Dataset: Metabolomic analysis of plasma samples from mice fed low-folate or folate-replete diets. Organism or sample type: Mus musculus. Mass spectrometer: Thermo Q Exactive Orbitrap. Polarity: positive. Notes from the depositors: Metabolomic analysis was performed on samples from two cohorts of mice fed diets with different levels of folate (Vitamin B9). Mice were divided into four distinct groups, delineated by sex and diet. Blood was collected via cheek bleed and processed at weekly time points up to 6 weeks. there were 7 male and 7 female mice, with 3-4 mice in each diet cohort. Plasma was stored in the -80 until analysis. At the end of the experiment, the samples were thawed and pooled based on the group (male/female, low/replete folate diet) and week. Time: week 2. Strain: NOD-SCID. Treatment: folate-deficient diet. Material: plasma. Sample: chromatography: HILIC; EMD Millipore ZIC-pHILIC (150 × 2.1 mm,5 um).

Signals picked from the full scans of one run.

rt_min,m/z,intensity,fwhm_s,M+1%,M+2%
10.02,135.096,2.8e5,27,-,-
10.04,357.122,4.5e5,13,-,-
10.04,653.520,3.9e5,20,-,-
10.04,244.129,2.4e5,9,-,-
10.04,970.588,2.3e5,15,-,-
10.06,285.119,6.6e5,13,-,-
10.06,652.256,3.4e5,18,-,-
10.06,115.095,2.1e5,19,-,-
10.08,683.269,4.6e5,7,-,-
10.08,781.762,2.8e5,12,-,-
10.08,750.297,2.6e5,22,-,-
10.10,184.058,4.5e5,7,-,-
10.10,183.019,4.2e5,9,-,-
10.10,751.446,3.8e5,8,-,-
10.10,98.060,3.5e5,13,-,-
10.10,781.913,3.1e5,13,-,-
10.10,790.622,2.7e5,7,-,-
10.12,134.045,9.7e5,11,-,-
10.12,683.177,3.5e5,24,-,-
10.12,715.661,3.5e5,12,-,-
10.12,743.592,2.1e5,11,-,-
10.12,716.236,2.0e5,6,-,-
10.14,92.046,5.9e5,9,-,-
10.14,744.773,3.7e5,9,-,-
10.14,212.106,3.6e5,9,-,-
10.14,121.045,2.5e5,9,-,-
10.14,743.690,2.1e5,9,-,-
10.14,77.027,1.9e5,6,-,-
10.14,212.082,1.7e5,33,-,-
10.16,781.862,4.2e5,31,-,-
10.16,216.985,3.5e5,9,-,-
10.16,968.807,3.4e5,12,-,-
10.16,763.598,2.6e5,11,-,-
10.16,381.079,1.7e5,7,-,-
10.16,140.011,1.4e5,7,-,-
10.17,173.021,9.4e5,9,-,-
10.17,195.003,8.8e5,9,-,-
10.17,172.133,7.1e5,120,-,-
10.17,98.984,6.8e5,11,-,-
10.17,333.140,2.9e5,8,-,-
10.17,714.327,2.5e5,7,-,-
10.17,250.999,2.2e5,8,-,-
10.17,822.751,1.7e5,9,-,-
10.17,109.101,1.7e5,34,-,-
10.17,212.014,1.7e5,40,-,-
10.17,186.124,1.6e5,8,-,-
10.19,365.105,1.0e6,14,-,-
10.19,135.107,2.9e5,24,-,-
10.19,272.980,2.7e5,8,-,-
10.19,360.150,2.6e5,22,-,-
10.19,803.525,1.8e5,11,-,-
10.19,150.027,1.7e5,25,-,-
10.19,193.134,1.7e5,33,-,-
10.21,744.535,3.9e5,28,-,-
10.21,968.584,3.5e5,7,-,-
10.21,166.071,2.5e5,20,-,-
10.21,682.041,2.4e5,7,-,-
10.21,257.150,1.8e5,13,-,-
10.23,233.915,6.8e5,68,-,-
10.23,212.087,4.0e5,7,-,-
10.23,308.091,3.6e5,113,-,-
10.23,270.101,3.2e5,9,-,-
10.23,780.550,2.6e5,43,-,-
10.25,260.070,3.7e5,12,-,-
10.25,158.118,1.5e5,27,-,-
10.29,104.109,9.5e5,5,-,-
10.29,744.680,4.0e5,8,-,-
10.29,970.363,2.1e5,12,-,-
10.29,136.022,2.0e5,41,-,-
10.29,74.060,1.5e5,24,-,-
10.29,123.055,1.5e5,21,-,-
10.31,90.091,7.7e5,26,-,-
10.31,803.170,5.9e5,5,-,-
10.31,652.344,4.6e5,20,-,-
10.31,123.040,3.5e5,61,-,-
10.31,653.476,3.2e5,8,-,-
10.31,320.083,2.1e5,8,-,-
10.31,303.130,2.0e5,6,-,-
10.31,263.160,1.7e5,26,-,-
10.31,107.070,1.7e5,24,-,-
10.31,814.687,1.3e5,11,-,-
10.33,235.913,5.4e5,81,-,-
10.33,314.075,5.3e5,11,-,-
10.33,233.150,3.5e5,11,-,-
10.33,790.621,2.9e5,9,-,-
10.33,105.104,2.1e5,8,-,-
10.33,970.589,2.0e5,20,-,-
10.33,653.694,1.9e5,13,-,-
10.33,125.090,1.6e5,9,-,-
10.33,114.066,1.5e5,8,-,-
10.35,216.015,3.9e5,11,-,-
10.35,759.415,3.6e5,24,-,-
10.35,146.027,3.4e5,13,-,-
10.35,155.107,3.3e5,82,-,-
10.35,175.083,2.5e5,7,-,-
10.35,681.811,2.3e5,6,-,-
10.35,854.343,2.2e5,13,-,-
10.35,781.660,1.8e5,15,-,-
10.35,142.050,1.5e5,7,-,-
10.37,192.033,6.4e5,15,-,-
10.37,228.196,3.9e5,236,-,-
10.37,383.217,3.6e5,496,-,-
10.37,188.056,3.2e5,9,-,-
10.37,743.590,3.2e5,7,-,-
10.37,744.773,3.1e5,11,-,-
10.37,227.064,2.8e5,9,-,-
10.37,854.090,2.1e5,6,-,-
10.37,290.020,2.0e5,6,-,-
10.37,683.774,1.8e5,9,-,-
10.37,527.159,1.7e5,8,-,-
10.37,186.124,1.6e5,15,-,-
10.39,327.127,4.9e5,9,-,-
10.39,182.085,2.6e5,14,-,-
10.39,714.280,2.3e5,25,-,-
10.39,172.116,2.1e5,33,-,-
10.39,234.025,2.0e5,6,-,-
10.39,683.375,1.9e5,9,-,-
10.41,239.139,4.8e5,237,-,-
10.41,853.558,3.6e5,9,-,-
10.41,157.084,3.5e5,48,-,-
10.41,853.840,2.4e5,13,-,-
10.41,365.207,2.3e5,71,-,-
10.41,716.468,2.3e5,7,-,-
10.41,111.055,1.7e5,34,-,-
10.41,207.124,1.5e5,12,-,-
10.41,246.145,1.5e5,7,-,-
10.41,164.085,1.5e5,6,-,-
10.41,163.133,1.3e5,13,-,-
10.43,176.067,8.6e5,11,-,-
10.43,235.081,4.7e5,40,-,-
10.43,710.739,3.0e5,14,-,-
10.43,236.073,2.9e5,44,-,-
10.43,103.955,2.7e5,85,-,-
10.43,115.095,2.2e5,17,-,-
10.43,248.170,2.0e5,32,-,-
10.43,618.181,1.7e5,32,-,-
10.43,139.050,1.6e5,14,-,-
10.43,279.155,1.5e5,7,-,-
10.45,245.113,9.5e5,14,-,-
10.45,332.156,7.6e5,11,-,-
10.45,968.583,2.3e5,9,-,-
10.45,162.998,1.6e5,7,-,-
10.45,241.155,1.4e5,9,-,-
10.47,710.694,2.6e5,21,-,-
10.47,400.244,2.1e5,34,-,-
10.47,396.916,1.9e5,17,-,-
10.47,391.960,1.3e5,7,-,-
10.49,128.954,3.6e5,28,-,-
10.49,744.682,3.3e5,7,-,-
10.49,405.199,2.5e5,31,-,-
10.49,683.474,2.3e5,25,-,-
10.49,853.370,1.3e5,9,-,-
10.49,233.161,1.2e5,6,-,-
10.51,262.151,2.3e5,11,-,-
10.53,759.193,3.9e5,21,-,-
10.53,759.081,3.3e5,20,-,-
10.53,168.069,3.3e5,18,-,-
10.53,759.530,2.4e5,11,-,-
10.55,751.593,2.2e5,9,-,-
10.55,130.159,1.8e5,17,-,-
10.57,314.123,3.8e5,12,-,-
10.57,212.106,3.5e5,12,-,-
10.57,433.331,2.8e5,87,-,-
10.57,750.247,1.6e5,8,-,-
10.59,759.303,4.5e5,12,-,-
10.59,708.278,1.6e5,6,-,-
10.61,284.122,1.3e6,11,-,-
10.61,309.165,1.0e6,13,-,-
10.61,232.140,6.7e5,14,-,-
10.61,291.155,3.5e5,12,-,-
10.61,135.107,3.4e5,13,-,-
10.61,744.633,3.3e5,6,-,-
10.61,683.373,3.2e5,8,-,-
10.61,853.966,3.2e5,20,-,-
10.61,300.095,3.0e5,7,-,-
10.61,257.074,2.1e5,5,-,-
10.63,231.098,4.4e5,12,-,-
10.63,278.987,3.7e5,11,-,-
10.63,832.583,2.4e5,19,-,-
10.63,265.009,1.9e5,8,-,-
10.65,271.027,8.4e5,11,-,-
10.65,267.020,5.1e5,12,-,-
10.65,142.026,3.5e5,15,-,-
10.65,247.129,2.6e5,8,-,-
10.65,251.041,2.4e5,8,-,-
10.65,284.995,2.0e5,11,-,-
10.69,809.586,3.3e5,80,-,-
10.71,295.150,8.7e5,11,-,-
10.71,190.993,6.9e5,11,-,-
10.71,790.623,2.8e5,9,-,-
10.73,298.137,4.0e5,5,-,-
10.73,147.113,2.7e5,8,-,-
10.75,219.134,6.0e5,7,-,-
10.75,135.107,2.7e5,20,-,-
10.75,327.008,2.4e5,73,-,-
10.77,221.077,3.2e5,8,-,-
10.81,847.104,4.0e5,13,-,-
10.81,773.913,3.3e5,7,-,-
10.81,704.576,2.8e5,27,-,-
10.85,836.610,3.4e5,14,-,-
10.85,132.102,2.2e5,13,-,-
10.86,847.070,4.0e5,7,-,-
10.88,176.962,7.6e5,25,-,-
10.88,735.802,5.6e5,8,-,-
10.88,256.928,3.5e5,14,-,-
10.90,336.894,4.9e5,12,-,-
10.90,798.871,4.4e5,7,-,-
10.90,438.842,2.8e5,6,-,-
10.90,416.860,2.7e5,6,-,-
10.92,278.910,3.2e5,14,-,-
10.94,733.383,4.5e5,11,-,-
10.94,798.613,3.1e5,11,-,-
10.96,847.195,6.4e5,15,-,-
10.96,223.075,4.5e5,11,-,-
10.96,358.876,3.7e5,13,-,-
10.98,755.822,3.9e5,12,-,-
10.98,380.858,3.9e5,28,-,-
11.00,755.715,8.9e5,14,-,-
11.00,755.581,7.3e5,9,-,-
11.00,755.768,6.3e5,12,-,-
11.00,735.827,5.5e5,12,-,-
11.00,754.563,4.5e5,7,-,-
11.02,822.161,6.0e5,15,-,-
11.02,755.547,3.5e5,13,-,-
11.02,798.382,3.3e5,8,-,-
11.04,776.650,5.6e5,13,-,-
11.04,716.857,4.7e5,16,-,-
11.04,776.428,3.2e5,7,-,-
11.06,873.480,4.1e5,13,-,-
11.06,733.796,3.4e5,13,-,-
11.08,735.724,4.4e5,13,-,-
11.08,873.577,4.2e5,14,-,-
11.10,433.331,2.4e5,7,-,-
11.12,798.811,6.6e5,18,-,-
11.12,716.908,5.4e5,14,-,-
11.12,752.659,3.6e5,14,-,-
11.16,735.646,7.9e5,9,-,-
11.16,735.881,3.3e5,11,-,-
11.18,347.180,4.2e5,11,-,-
11.18,790.622,3.0e5,11,-,-
11.20,798.664,8.0e5,12,-,-
11.20,776.538,6.5e5,7,-,-
11.20,713.628,3.4e5,13,-,-
11.22,754.332,5.4e5,9,-,-
11.24,291.155,5.6e5,11,-,-
11.24,735.908,4.1e5,9,-,-
11.24,90.063,2.2e5,11,-,-
11.26,295.150,9.2e5,12,-,-
11.26,755.680,7.3e5,8,-,-
11.26,716.833,5.9e5,7,-,-
11.28,735.748,6.9e5,18,-,-
11.28,142.948,4.5e5,57,-,-
11.30,755.733,4.4e5,13,-,-
11.31,291.130,8.4e5,11,-,-
11.31,205.118,8.4e5,11,-,-
11.31,822.218,7.7e5,11,-,-
11.31,234.145,4.6e5,20,-,-
11.31,755.443,2.8e5,15,-,-
11.33,776.763,6.8e5,8,-,-
11.33,776.678,5.7e5,19,-,-
11.35,175.144,1.0e6,19,-,-
11.35,776.652,6.4e5,14,-,-
11.35,717.012,5.7e5,18,-,-
11.35,871.237,3.8e5,5,-,-
11.39,755.523,8.6e5,7,-,-
11.39,798.728,7.1e5,8,-,-
11.39,808.582,4.4e5,84,-,-
11.39,755.066,3.3e5,15,-,-
11.41,798.840,4.3e5,11,-,-
11.41,291.118,3.0e5,6,-,-
11.41,233.915,2.6e5,104,-,-
11.43,798.614,6.7e5,12,-,-
11.43,704.577,3.6e5,31,-,-
11.43,405.161,3.6e5,7,-,-
11.43,779.132,2.6e5,9,-,-
11.45,735.828,7.4e5,11,-,-
11.45,798.698,5.2e5,12,-,-
11.45,775.090,3.1e5,19,-,-
11.47,798.755,6.1e5,25,-,-
11.49,242.642,3.5e5,12,-,-
11.49,166.098,2.4e5,109,-,-
11.51,735.726,4.8e5,11,-,-
11.53,221.150,9.4e5,13,-,-
11.53,776.566,4.2e5,13,-,-
11.53,847.221,3.4e5,17,-,-
11.53,213.094,2.2e5,8,-,-
11.55,430.099,1.0e6,12,-,-
11.55,776.624,8.4e5,6,-,-
11.55,431.102,5.7e5,12,-,-
11.55,847.070,4.8e5,8,-,-
11.55,798.811,3.7e5,13,-,-
11.55,847.164,2.7e5,8,-,-
11.55,84.508,2.1e5,77,-,-
11.57,734.569,3.8e5,24,-,-
11.57,298.052,3.5e5,9,-,-
11.57,755.177,3.0e5,7,-,-
11.57,434.106,2.8e5,7,-,-
11.59,809.585,3.5e5,25,-,-
11.59,836.609,2.8e5,60,-,-
11.59,327.008,2.1e5,11,-,-
11.61,735.774,5.5e5,13,-,-
11.63,83.060,2.9e5,145,-,-
11.65,277.103,1.3e6,9,-,-
11.65,822.278,3.9e5,19,-,-
11.65,290.146,3.2e5,11,-,-
11.67,420.318,2.7e5,508,-,-
11.67,627.534,2.5e5,30,-,-
11.67,212.105,2.1e5,7,-,-
11.69,164.930,1.6e5,7,-,-
11.71,298.137,3.3e5,10,-,-
11.73,755.633,6.0e5,7,-,-
11.75,138.055,3.9e5,71,-,-
11.77,755.609,4.5e5,15,-,-
11.77,84.285,1.4e5,48,-,-
11.79,220.925,2.1e5,34,-,-
11.79,132.102,1.7e5,12,-,-
11.79,100.076,1.5e5,17,-,-
11.81,262.140,7.8e5,23,-,-
11.81,798.670,4.0e5,8,-,-
11.83,755.578,4.2e5,6,-,-
11.83,904.590,2.7e5,29,-,-
11.83,405.198,2.0e5,11,-,-
11.85,735.697,3.2e5,9,-,-
11.87,673.229,4.8e5,70,-,-
11.87,290.087,2.5e5,51,-,-
11.91,157.170,2.8e5,42,-,-
11.91,218.150,1.9e5,12,-,-
11.95,785.650,2.3e5,42,-,-
11.97,201.984,6.2e5,13,-,-
11.97,168.069,2.1e5,18,-,-
11.97,774.597,1.8e5,13,-,-
11.97,215.094,1.2e5,8,-,-
11.99,118.094,1.9e5,30,-,-
12.02,147.113,1.0e6,17,-,-
12.06,635.141,4.8e5,10,-,-
12.06,129.102,4.4e5,14,-,-
12.06,822.274,3.2e5,11,-,-
12.06,313.176,1.4e5,8,-,-
12.08,307.083,1.1e6,10,23,-
12.08,310.087,6.7e5,11,-,-
12.08,641.148,3.6e5,12,-,-
12.08,735.568,1.9e5,8,-,-
12.08,241.031,1.7e5,12,-,-
12.10,135.107,3.1e5,8,-,-
12.10,212.105,2.5e5,34,-,-
12.10,128.954,2.4e5,31,-,-
12.10,168.138,1.6e5,32,-,-
12.10,405.199,1.3e5,8,-,-
12.12,250.051,6.2e5,33,-,-
12.12,164.930,1.9e5,21,-,-
12.16,157.084,2.6e5,37,-,-
12.16,126.103,1.7e5,28,-,-
12.18,556.137,2.6e5,7,-,-
12.18,120.066,1.4e5,11,-,-
12.20,175.144,5.9e5,8,-,-
12.20,776.568,5.1e5,7,-,-
12.22,822.219,4.0e5,6,-,-
12.22,110.071,1.4e5,24,-,-
12.24,235.913,2.6e5,109,-,-
12.24,375.053,2.0e5,6,-,-
12.24,815.633,2.0e5,23,-,-
12.26,164.921,3.3e5,12,-,-
12.26,735.882,1.9e5,10,-,-
12.26,109.101,1.7e5,69,-,-
12.28,262.888,4.0e5,15,-,-
12.28,190.163,3.4e5,15,-,-
12.28,370.097,2.1e5,5,-,-
12.30,212.087,4.2e5,8,-,-
12.30,814.685,3.8e5,22,-,-
12.30,135.096,2.5e5,19,-,-
12.30,931.847,2.0e5,7,-,-
12.30,212.014,1.6e5,14,-,-
12.30,103.955,1.5e5,84,-,-
12.32,142.939,6.1e5,15,-,-
12.32,176.962,5.0e5,8,-,-
12.32,787.665,3.1e5,52,-,-
12.32,194.118,2.2e5,103,-,-
12.32,220.916,2.1e5,7,-,-
12.32,165.114,2.1e5,87,-,-
12.32,838.559,1.9e5,12,-,-
12.32,252.977,1.7e5,6,-,-
12.32,144.066,1.6e5,8,-,-
12.32,257.149,1.4e5,18,-,-
12.34,137.983,3.6e5,12,-,-
12.34,133.028,3.5e5,6,-,-
12.34,212.106,3.5e5,14,-,-
12.34,194.085,2.9e5,109,-,-
12.34,812.670,2.8e5,16,-,-
12.34,864.575,2.5e5,19,-,-
12.34,147.076,1.7e5,71,-,-
12.36,248.022,2.7e5,6,-,-
12.36,270.156,1.9e5,28,-,-
12.38,215.094,1.8e5,47,-,-
12.38,87.511,1.4e5,16,-,-
12.40,135.107,2.7e5,16,-,-
12.42,279.159,2.7e5,388,-,-
12.42,212.081,1.7e5,19,-,-
12.42,212.177,1.6e5,25,-,-
12.44,813.681,6.0e5,54,-,-
12.44,193.034,5.2e5,8,-,-
